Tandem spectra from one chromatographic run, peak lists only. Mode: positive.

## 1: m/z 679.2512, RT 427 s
M/Z: 98.985 337.063 337.105 338.090 338.111 351.269 352.257 365.135 366.136 676.419 677.243 677.450
relative abundance: 3.5 10.2 41.3 5.4 5.5 7.4 3.2 100.0 16.0 4.2 3.7 3.0

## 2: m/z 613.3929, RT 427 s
M/Z: 98.985 137.057 189.921 197.081 199.079 203.104 215.115 228.098 228.185 255.222 261.048 261.109 262.075 262.107 292.265 315.130 327.169 337.108 338.109 366.129 411.358 413.207 415.219 423.208 459.273 475.250 611.416 613.389
relative abundance: 4.2 3.7 2.8 2.3 4.5 3.2 2.4 2.7 3.2 3.3 2.5 22.9 2.4 4.4 2.8 2.4 2.5 2.7 2.9 2.9 2.6 2.5 3.1 2.7 3.1 4.7 2.9 100.0

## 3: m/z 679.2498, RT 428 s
M/Z: 337.103 338.106 365.079 365.136 366.142 677.427
relative abundance: 44.8 12.1 10.0 100.0 23.8 3.5

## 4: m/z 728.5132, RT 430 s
M/Z: 109.071 132.075 171.050 171.138 172.142 215.139 215.161 227.196 233.163 255.232 269.178 281.025 304.216 365.164 373.238 374.241 375.254 379.158 387.217 395.225 411.241 415.245 417.289 421.213 519.292 551.875 711.503 728.516
relative abundance: 3.7 5.3 4.6 100.0 17.7 4.7 4.4 6.8 4.5 5.1 4.0 5.0 4.0 4.3 9.4 7.6 7.9 4.1 4.5 5.9 3.8 8.9 7.3 5.1 5.1 5.6 4.0 42.1

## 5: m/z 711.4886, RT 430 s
M/Z: 101.063 115.109 171.074 171.136 172.122 172.139 172.158 173.156 199.184 208.128 227.207 249.182 251.185 255.226 296.770 303.215 337.100 338.107 365.069 365.133 366.136 369.242 395.235 396.179 396.237 708.454 709.424 709.465
relative abundance: 5.3 8.1 6.9 100.0 5.5 5.7 5.4 5.7 5.7 5.0 9.7 5.0 6.6 13.5 4.6 9.3 5.7 11.1 10.4 58.1 13.0 5.5 24.0 5.0 4.4 10.3 9.2 8.3

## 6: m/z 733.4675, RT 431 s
M/Z: 173.161 191.112 253.138 255.227 261.114 284.219 335.263 337.096 351.256 354.313 365.121 366.142 389.272 395.227 402.191 422.209 427.136 505.323 546.310 553.399 662.855 713.450 729.539 730.484 730.569 731.495 731.545 733.471
relative abundance: 5.5 5.4 7.8 8.0 6.0 5.0 5.1 13.9 5.4 5.6 14.1 5.7 5.0 14.2 6.5 5.3 5.2 7.4 6.5 6.0 6.9 5.8 7.7 6.8 6.0 18.2 6.5 100.0

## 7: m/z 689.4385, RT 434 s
M/Z: 98.983 105.035 122.089 163.073 179.005 211.105 213.106 227.110 255.238 279.211 282.242 319.224 337.102 338.103 339.208 339.295 365.153 387.167 399.212 413.149 427.217 449.272 467.166 686.455 686.492 687.362 687.438 689.435
relative abundance: 4.8 5.2 4.0 10.0 3.6 4.7 3.1 3.9 3.4 3.6 4.0 3.1 100.0 19.1 3.6 3.9 3.7 4.3 3.8 3.2 3.1 3.3 3.4 3.5 6.2 3.8 8.3 50.8

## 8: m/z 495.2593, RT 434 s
M/Z: 91.054 125.058 183.054 188.929 211.092 227.160 233.077 253.014 254.126 255.227 271.004 305.295 309.068 329.255 337.100 338.100 383.103 383.133 384.141 405.198 411.162 419.371 424.227 439.196 440.211 477.346 493.342 495.256
relative abundance: 5.1 4.8 4.4 4.9 9.1 3.8 8.0 4.8 7.0 5.3 6.1 4.8 6.8 5.1 4.6 5.1 5.6 9.6 3.7 3.9 8.0 3.9 5.0 35.5 6.8 4.2 11.6 100.0

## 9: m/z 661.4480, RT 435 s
M/Z: 98.987 133.093 149.062 219.097 227.100 255.217 291.143 311.260 315.145 337.112 347.275 351.262 353.192 365.074 411.271 509.399 524.431 543.313 551.376 586.374 641.435 658.441 658.481 658.515 659.382 659.439 659.475 661.453
relative abundance: 13.0 7.6 11.1 6.8 8.1 7.2 9.1 10.1 7.6 18.0 8.4 12.3 11.8 7.0 10.1 6.8 9.6 7.6 6.7 7.1 7.3 14.5 8.2 7.6 8.2 14.9 11.2 100.0

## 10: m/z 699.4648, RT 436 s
M/Z: 98.986 163.127 165.094 195.123 211.110 227.182 233.110 239.146 255.226 255.244 256.216 310.270 310.306 311.311 312.328 335.230 345.233 346.181 349.265 351.255 367.144 373.253 375.213 396.139 449.383 680.484 680.519 699.475
relative abundance: 95.3 9.8 10.5 10.5 24.5 9.5 8.3 8.4 14.0 9.8 11.7 15.8 51.7 20.4 10.1 9.7 8.6 8.7 9.5 60.7 9.4 11.9 9.5 9.4 8.4 12.5 18.9 100.0

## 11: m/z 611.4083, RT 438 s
M/Z: 78.929 155.015 165.091 199.125 217.075 219.140 227.195 255.250 261.107 261.122 261.211 267.144 283.161 283.239 297.135 309.236 327.175 331.162 331.175 332.160 361.202 377.206 387.008 403.272 525.380 593.430 609.404 611.413
relative abundance: 1.2 1.1 1.6 1.2 1.0 1.4 1.3 1.0 1.1 1.0 1.0 1.6 1.9 2.3 1.3 1.3 1.5 1.2 1.3 1.2 1.1 1.1 1.0 1.2 1.2 1.1 1.4 100.0

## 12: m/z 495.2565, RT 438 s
M/Z: 99.076 188.928 193.083 197.109 207.128 220.924 236.161 249.095 255.149 255.228 255.249 267.170 319.228 326.995 333.258 383.127 401.217 405.341 439.133 439.185 440.204 479.328 493.223 493.254 493.300 493.378 493.410 495.257
relative abundance: 2.7 2.2 2.3 3.1 1.9 1.6 2.2 2.6 2.4 3.6 1.9 1.9 2.1 2.2 1.7 3.2 2.3 1.7 2.7 12.9 4.9 1.7 1.6 2.0 6.2 2.7 1.8 100.0

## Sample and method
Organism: Homo sapiens
Acquired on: maXis
Preparation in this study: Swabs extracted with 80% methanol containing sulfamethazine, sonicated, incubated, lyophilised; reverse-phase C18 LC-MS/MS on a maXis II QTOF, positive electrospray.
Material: skin swab
Extract: 80% methanol
Treatment: decomposition of donor body outdoors
Clinical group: deceased
Method: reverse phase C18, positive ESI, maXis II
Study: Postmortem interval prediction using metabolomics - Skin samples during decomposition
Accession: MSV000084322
